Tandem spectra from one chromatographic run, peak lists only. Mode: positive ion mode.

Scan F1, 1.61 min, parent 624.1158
- m/z:475.995; int:2
- m/z:477.990; int:4
- m/z:540.007; int:10
- m/z:558.017; int:4
- m/z:622.030; int:100

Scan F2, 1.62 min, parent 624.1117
- m/z:393.973; int:3
- m/z:455.989; int:2
- m/z:475.995; int:3
- m/z:477.990; int:5
- m/z:540.007; int:11
- m/z:558.017; int:4
- m/z:622.030; int:100

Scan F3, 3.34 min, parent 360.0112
- m/z:106.066; int:8
- m/z:134.061; int:12
- m/z:162.055; int:100
- m/z:163.059; int:16
- m/z:180.066; int:50
- m/z:180.099; int:4
- m/z:181.069; int:8

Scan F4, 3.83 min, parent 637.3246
- m/z:343.167; int:37
- m/z:344.174; int:100
- m/z:345.177; int:21
- m/z:346.180; int:3
- m/z:468.249; int:2
- m/z:469.258; int:20
- m/z:470.262; int:7
- m/z:512.240; int:15
- m/z:513.241; int:4
- m/z:637.323; int:42

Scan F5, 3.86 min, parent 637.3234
- m/z:180.103; int:8
- m/z:271.144; int:5
- m/z:333.061; int:4
- m/z:343.167; int:43
- m/z:344.174; int:100
- m/z:345.177; int:23
- m/z:469.258; int:20
- m/z:470.261; int:8
- m/z:512.240; int:14
- m/z:637.323; int:41

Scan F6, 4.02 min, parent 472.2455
- m/z:168.068; int:8
- m/z:180.102; int:100
- m/z:181.105; int:10
- m/z:303.171; int:19
- m/z:344.166; int:5
- m/z:345.183; int:4
- m/z:347.162; int:16
- m/z:423.314; int:4
- m/z:469.307; int:9
- m/z:470.323; int:4

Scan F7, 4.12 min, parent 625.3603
- m/z:393.971; int:3
- m/z:413.977; int:2
- m/z:455.988; int:3
- m/z:475.994; int:4
- m/z:477.991; int:6
- m/z:540.006; int:13
- m/z:541.009; int:3
- m/z:558.016; int:5
- m/z:622.029; int:100
- m/z:623.032; int:26

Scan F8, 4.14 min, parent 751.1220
- m/z:116.071; int:13
- m/z:136.074; int:12
- m/z:180.103; int:100
- m/z:181.106; int:17
- m/z:187.145; int:17
- m/z:237.123; int:21
- m/z:305.188; int:11
- m/z:306.189; int:5
- m/z:444.217; int:11
- m/z:633.286; int:6

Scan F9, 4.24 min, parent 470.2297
- m/z:126.091; int:5
- m/z:180.104; int:12
- m/z:317.152; int:4
- m/z:327.139; int:4
- m/z:345.146; int:100
- m/z:346.149; int:23

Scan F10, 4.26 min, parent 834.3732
- m/z:180.103; int:100
- m/z:181.105; int:10
- m/z:305.187; int:12
- m/z:530.196; int:16
- m/z:531.199; int:6
- m/z:532.196; int:2

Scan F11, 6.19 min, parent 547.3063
- m/z:149.133; int:11
- m/z:211.149; int:10
- m/z:321.258; int:10
- m/z:339.268; int:18
- m/z:461.771; int:10
- m/z:492.311; int:36
- m/z:493.309; int:23
- m/z:532.307; int:100
- m/z:533.304; int:26
- m/z:545.346; int:10

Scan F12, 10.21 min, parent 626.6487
- m/z:190.904; int:6
- m/z:289.945; int:4
- m/z:478.991; int:4
- m/z:541.008; int:13
- m/z:542.012; int:9
- m/z:559.015; int:8
- m/z:622.030; int:5
- m/z:623.032; int:100
- m/z:624.033; int:82
- m/z:625.036; int:8

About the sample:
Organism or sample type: Homo sapiens
Acquired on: impact
Clinical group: Crohn's disease
Material: feces
Treatment: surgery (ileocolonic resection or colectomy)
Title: SEED Grants - IBD Fecal
MassIVE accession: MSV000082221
